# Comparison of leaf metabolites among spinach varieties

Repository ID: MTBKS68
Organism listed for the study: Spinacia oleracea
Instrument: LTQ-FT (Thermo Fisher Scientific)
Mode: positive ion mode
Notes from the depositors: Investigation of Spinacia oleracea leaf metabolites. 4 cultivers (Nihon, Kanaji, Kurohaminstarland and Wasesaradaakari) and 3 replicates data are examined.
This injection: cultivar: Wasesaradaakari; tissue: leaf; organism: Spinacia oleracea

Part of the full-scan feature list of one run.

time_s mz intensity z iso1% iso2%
2589 975.547 2.2e4 1 62 -
2589 389.773 1.9e4 - - -
2589 726.360 1.6e4 - - -
2589 938.620 6.7e3 - - -
2591 959.573 1.6e4 - - -
2592 376.031 2.2e4 - - -
2592 655.513 1.7e4 - - -
2592 757.574 1.3e4 - - -
2592 390.260 1.2e4 2 59 -
2592 390.254 8.8e3 - - -
2592 477.294 5.9e3 - - -
2594 390.773 1.9e4 - - -
2594 775.503 1.9e4 1 48 -
2594 142.097 1.8e4 - - -
2594 306.743 1.5e4 - - -
2594 784.568 1.3e4 - - -
2594 780.439 1.2e4 - - -
2595 939.598 3.9e4 - - -
2595 609.264 2.0e4 - - -
2595 390.788 1.3e4 - - -
2595 778.458 1.3e4 - - -
2595 469.354 1.3e4 - - -
2595 877.541 7.8e3 - - -
2597 955.572 1.6e4 - - -
2597 390.261 1.3e4 2 53 -
2597 731.542 1.2e4 - - -
2597 260.178 9.6e3 - - -
2598 780.480 2.5e4 - - -
2598 775.568 1.1e4 - - -
2600 389.773 2.0e4 - - -
2600 878.047 1.8e4 - - -
2601 779.479 2.3e4 - - -
2601 335.258 1.1e4 - - -
2603 957.068 2.9e4 - - -
2603 260.186 1.2e4 - - -
2603 937.498 6.7e3 - - -
2604 778.570 4.4e4 1 52 -
2604 954.567 3.8e4 - - -
2604 389.260 2.8e4 - - -
2604 1495.761 1.6e4 - - -
2604 954.664 1.6e4 1 56 -
2604 744.555 1.4e4 - - -
2604 409.754 8.5e3 - - -
2604 389.251 8.2e3 - - -
2604 143.118 7.1e3 - - -
2606 390.781 3.5e4 - - -
2606 376.043 3.4e4 - - -
2606 780.614 2.4e4 - - -
2606 780.630 9.9e3 - - -
2606 253.086 8.4e3 - - -
2607 376.031 2.1e4 - - -
2607 778.440 1.0e4 - - -
2607 937.635 9.1e3 - - -
2607 758.531 8.1e3 - - -
2609 613.466 3.3e4 - - -
2609 477.311 1.4e4 - - -
2610 853.142 1.7e4 - - -
2610 142.097 1.6e4 - - -
2610 785.590 1.4e4 - - -
2610 877.039 1.3e4 - - -
2610 306.738 7.3e3 - - -
2610 779.793 6.1e3 - - -
2612 780.481 2.8e4 - - -
2612 757.528 1.8e4 - - -
2612 957.568 1.8e4 - - -
2612 306.743 1.6e4 - - -
2613 654.510 3.5e4 1 41 -
2613 780.603 2.8e4 1 49 -
2613 390.776 1.1e4 - - -
2613 188.019 1.0e4 - - -
2613 758.576 7.6e3 - - -
2615 781.589 3.6e4 - - -
2615 784.587 2.9e4 - - -
2615 376.031 2.1e4 - - -
2615 955.571 2.0e4 - - -
2615 957.628 1.9e4 - - -
2615 775.553 1.3e4 - - -
2615 260.189 1.3e4 - - -
2616 956.565 2.2e4 - - -
2616 954.521 9.9e3 - - -
2616 940.602 9.0e3 - - -
2618 378.029 1.8e4 - - -
2618 389.278 1.4e4 - - -
2619 613.503 2.0e4 1 44 -
2619 780.441 1.1e4 - - -
2619 780.625 1.1e4 - - -
2619 391.283 7.3e3 - - -
2622 968.633 1.3e4 - - -
2622 778.447 8.7e3 - - -
2624 621.272 2.0e4 - - -
2624 955.667 1.0e4 - - -
2624 780.647 8.0e3 - - -
2624 780.428 7.6e3 - - -
2625 389.271 3.7e4 - - -
2625 389.279 1.3e4 - - -
2625 776.558 8.2e3 - - -
2627 1132.740 1.8e4 1 73 -
2627 843.456 1.0e4 - - -
2628 614.470 1.2e4 - - -
2630 390.769 2.6e4 - - -
2630 389.774 2.0e4 - - -
2630 756.528 1.8e4 - - -
2630 462.394 1.4e4 - - -
2630 260.183 1.3e4 - - -
2630 389.765 1.1e4 - - -
2630 784.566 8.1e3 - - -
2631 1278.710 1.7e4 - - -
2631 389.761 1.4e4 - - -
2631 753.527 1.2e4 - - -
2631 390.292 6.1e3 - - -
2633 381.036 1.9e4 - - -
2633 260.179 8.0e3 - - -
2634 743.543 4.4e4 1 30 -
2634 376.031 1.9e4 - - -
2636 382.029 1.6e4 - - -
2636 188.019 1.2e4 - - -
2636 887.571 1.0e4 - - -
2636 260.189 8.1e3 - - -
2637 378.042 1.8e4 - - -
2637 810.903 1.2e4 - - -
2639 522.356 2.6e4 - - -
2639 142.097 1.6e4 - - -
2639 394.336 1.2e4 - - -
2639 775.553 1.0e4 - - -
2639 811.380 7.6e3 - - -
2639 378.045 7.5e3 - - -
2640 775.523 2.5e4 - - -
2640 390.286 2.4e4 - - -
2640 757.575 9.5e3 - - -
2640 780.649 5.3e3 - - -
2642 1387.820 1.4e4 - - -
2642 742.513 7.2e3 - - -
2644 878.549 1.2e4 - - -
2645 780.480 1.5e4 - - -
2645 755.544 8.8e3 - - -
2645 188.019 8.5e3 - - -
2646 954.640 2.1e4 - - -
2646 955.570 1.6e4 - - -
2648 539.621 1.1e4 - - -
2650 610.266 4.6e3 - - -
2653 1120.730 2.0e4 - - -
2653 937.633 8.4e3 - - -
2653 782.497 5.2e3 - - -
2655 752.524 2.7e4 - - -
2656 778.476 1.9e4 - - -
2656 729.526 8.4e3 - - -
2656 260.178 5.0e3 - - -
2658 376.031 1.9e4 - - -
2658 954.523 7.4e3 - - -
2658 617.515 7.3e3 - - -
2658 778.587 6.5e3 - - -
2658 780.453 5.9e3 - - -
2658 378.046 5.8e3 - - -
2659 390.788 6.5e3 - - -
2661 338.342 8.8e3 - - -
2662 236.184 4.1e4 - - -
2662 142.097 1.3e4 - - -
2662 394.317 1.1e4 - - -
2662 1279.709 7.3e3 - - -
2664 260.186 6.8e3 - - -
2664 745.501 6.8e3 - - -
2664 700.492 5.8e3 - - -
2664 775.567 5.5e3 - - -
2664 380.044 4.5e3 - - -
2665 390.781 1.7e4 - - -
2665 188.019 9.3e3 - - -
2665 1390.835 6.5e3 - - -
2665 376.050 3.3e3 - - -
2667 266.233 2.3e4 - - -
2667 782.548 2.2e4 - - -
2667 811.920 1.6e4 - - -
2669 666.604 7.9e3 - - -
2669 143.118 5.6e3 - - -
2670 390.773 1.0e4 - - -
2670 968.632 7.8e3 - - -
2670 260.189 7.0e3 - - -
2670 390.290 3.8e3 - - -
2672 236.184 4.0e4 - - -
2672 376.030 1.9e4 - - -
2672 780.478 1.1e4 - - -
2672 551.351 1.0e4 - - -
2672 780.463 9.1e3 - - -
2672 389.766 6.0e3 - - -
2673 142.097 1.2e4 - - -
2673 756.585 5.4e3 - - -
2676 727.363 6.8e3 - - -
2678 776.509 5.6e3 - - -
2680 810.398 7.3e3 - - -
2681 837.550 1.5e4 - - -
2681 954.641 1.1e4 - - -
2681 327.271 4.9e3 - - -
2681 380.042 4.3e3 - - -
2683 784.571 6.8e3 - - -
2683 617.515 6.7e3 - - -
2683 380.025 5.0e3 - - -
2684 754.539 1.8e4 - - -
2684 540.597 5.8e3 3 85 -
2684 189.018 4.5e3 - - -
2686 143.117 8.8e3 - - -
2686 389.271 7.7e3 - - -
2686 394.306 5.8e3 - - -
2686 810.450 4.3e3 - - -
2686 758.574 4.1e3 - - -
2686 613.445 4.0e3 - - -
2688 744.544 7.4e3 - - -
2688 612.209 4.9e3 - - -
2689 236.184 4.5e4 - - -
2689 785.590 1.5e4 - - -
2689 783.592 4.5e3 - - -
2689 1118.656 4.4e3 - - -
2691 775.521 7.3e3 - - -
2692 540.620 9.3e3 - - -
2696 143.118 8.9e3 - - -
2696 955.595 4.6e3 - - -
2696 380.025 3.9e3 - - -
2696 781.478 3.7e3 - - -
2697 747.517 1.0e4 - - -
2697 644.591 7.7e3 - - -
2697 540.955 5.2e3 - - -
2699 522.355 3.1e4 1 32 -
2699 968.629 5.7e3 - - -
2699 463.397 5.1e3 - - -
2699 937.614 3.9e3 - - -
2700 781.575 3.1e4 - - -
2700 762.492 3.0e4 1 32 -
2700 954.641 7.1e3 - - -
2700 1119.661 4.8e3 - - -
2700 390.260 4.4e3 - - -
2702 376.031 1.8e4 - - -
2702 188.019 9.0e3 - - -
2702 409.754 8.6e3 - - -
2702 235.165 4.1e3 - - -
2704 266.232 2.2e4 - - -
2704 551.425 1.0e4 - - -
2704 838.553 7.6e3 - - -
2704 887.569 7.2e3 - - -
2704 744.555 6.6e3 - - -
2705 304.641 7.9e3 - - -
2705 755.542 7.8e3 - - -
2709 142.097 1.1e4 - - -
2709 757.529 6.4e3 - - -
2709 811.380 6.0e3 - - -
2710 810.902 1.8e4 - - -
2712 636.423 1.3e4 - - -
2712 610.304 4.1e3 - - -
2714 693.449 1.5e4 - - -
2714 617.420 1.2e4 - - -
2714 394.321 9.3e3 - - -
2715 235.177 1.2e4 - - -
2715 1125.687 9.8e3 - - -
2715 1279.704 7.3e3 - - -
2715 380.024 4.8e3 - - -
2717 810.434 7.3e3 - - -
2717 602.410 6.2e3 - - -
2717 700.492 5.7e3 - - -
2717 756.517 5.6e3 - - -
2717 345.282 4.5e3 - - -
2719 236.184 3.8e4 - - -
2719 729.526 1.0e4 - - -
2719 666.603 7.7e3 - - -
2722 390.279 2.1e4 2 58 -
2722 621.271 1.3e4 - - -
2722 711.496 1.1e4 - - -
2722 784.561 5.4e3 - - -
2724 541.281 2.1e4 - - -
2724 810.879 1.1e4 - - -
2724 553.596 5.9e3 - - -
2725 745.500 5.0e3 - - -
2727 236.184 3.9e4 - - -
2727 660.424 1.6e4 - - -
2727 602.412 7.7e3 - - -
2728 142.097 1.1e4 - - -
2730 812.419 6.2e3 - - -
2730 1118.655 3.8e3 - - -
2735 822.565 8.0e3 - - -
2737 603.432 2.1e4 - - -
2737 266.232 2.0e4 - - -
2737 601.409 1.6e4 - - -
2737 470.357 1.2e4 - - -
2737 390.780 1.1e4 - - -
2737 188.019 9.9e3 - - -
2737 1389.835 9.2e3 - - -
2737 1103.705 8.2e3 - - -
2737 602.439 8.0e3 - - -
2737 783.511 6.8e3 - - -
2737 540.620 6.4e3 - - -
2737 189.018 5.7e3 - - -
2737 601.444 5.2e3 - - -
2738 304.641 8.5e3 - - -
2738 723.517 5.7e3 - - -
2740 583.415 2.3e4 - - -
2741 376.043 2.2e4 1 25 -
2741 551.351 1.0e4 - - -
2743 751.511 2.4e4 - - -
2743 650.439 8.7e3 - - -
2743 750.479 5.1e3 - - -
2743 782.619 4.3e3 - - -
2745 142.097 9.9e3 - - -
2745 811.381 5.9e3 - - -
2746 784.562 6.2e3 - - -
2746 610.304 5.3e3 - - -
2748 608.268 5.6e3 - - -
2748 751.482 4.2e3 - - -
2750 1123.716 3.6e3 - - -
2752 758.560 9.0e3 - - -
2752 391.788 7.2e3 - - -
2752 780.602 4.6e3 - - -
2755 236.184 3.7e4 - - -
2755 143.118 7.5e3 - - -
2756 782.508 1.4e4 - - -
2756 235.165 4.4e3 - - -
2758 266.232 1.7e4 - - -
2758 888.531 9.5e3 - - -
2758 612.208 5.5e3 - - -
2760 715.510 6.6e3 - - -
2762 756.526 4.8e3 - - -
2762 390.286 4.7e3 - - -
2763 142.097 9.2e3 - - -
2763 1105.667 7.4e3 - - -
2763 394.313 6.6e3 - - -
2763 391.778 4.1e3 - - -
2765 1390.843 9.8e3 - - -
2766 469.354 2.3e4 - - -
2766 376.031 1.6e4 - - -
2766 376.024 3.7e3 - - -
2768 236.184 3.6e4 - - -
2768 553.261 7.3e3 - - -
2768 1123.620 4.3e3 - - -
2770 376.043 2.1e4 - - -
2770 810.378 1.4e4 - - -
2770 758.570 9.1e3 - - -
2770 223.401 6.7e3 - - -
2770 236.179 4.7e3 - - -
2771 783.589 2.5e4 - - -
2771 391.286 2.1e4 2 57 -
2771 781.575 1.4e4 - - -
2771 188.019 7.5e3 - - -
2771 1388.827 5.5e3 - - -
2773 390.279 1.1e4 - - -
2773 888.572 8.7e3 - - -
2775 728.523 2.4e4 - - -
2775 253.086 8.3e3 - - -
2775 727.363 7.9e3 - - -
2775 602.411 7.5e3 - - -
2775 377.033 5.1e3 - - -
2776 379.038 3.5e4 1 16 -
2776 249.206 1.2e4 - - -
2778 410.762 1.1e4 - - -
2780 811.920 1.6e4 - - -
2781 729.526 1.4e4 - - -
2781 1495.754 1.0e4 - - -
2781 553.596 7.3e3 - - -
2781 345.282 6.3e3 - - -
2781 570.325 4.7e3 - - -
2781 756.525 4.0e3 - - -
2783 778.504 5.9e3 - - -
2783 781.588 5.4e3 - - -
2784 838.552 8.1e3 - - -
2784 189.018 7.6e3 - - -
2784 811.382 5.3e3 - - -
2788 782.494 8.5e3 - - -
2788 612.290 4.4e3 - - -
2789 565.404 4.1e4 1 52 -
2789 266.233 2.3e4 - - -
2789 376.031 2.0e4 - - -
2789 378.046 5.5e3 - - -
2789 391.299 3.5e3 - - -
2791 391.268 4.8e3 - - -
2793 391.286 3.0e4 - - -
2793 778.524 9.1e3 - - -
2793 781.575 8.0e3 - - -
2793 380.043 5.6e3 - - -
2793 784.608 5.1e3 - - -
2794 376.042 2.4e4 - - -
2794 784.562 1.4e4 - - -
2794 188.019 9.4e3 - - -
2794 338.342 8.9e3 - - -
2794 249.206 7.8e3 - - -
2794 1392.853 6.9e3 - - -
2796 394.317 1.0e4 - - -
2796 610.311 4.8e3 - - -
2797 235.165 6.0e3 - - -
2797 740.497 3.8e3 - - -
2799 602.438 1.1e4 - - -
2799 1071.571 9.6e3 - - -
2799 782.477 9.2e3 - - -
2799 142.097 8.3e3 - - -
2799 1111.128 7.7e3 - - -
2799 391.796 4.7e3 - - -
2801 741.527 1.9e4 - - -
2801 1072.239 1.5e4 - - -
2801 394.327 8.8e3 - - -
2801 1095.859 7.8e3 - - -
2801 188.018 4.8e3 - - -
2802 391.791 1.2e4 - - -
2802 822.567 8.3e3 - - -
2804 610.268 4.0e3 - - -
2804 810.936 3.5e3 - - -
2805 740.523 4.1e4 - - -
2805 1072.574 1.5e4 - - -
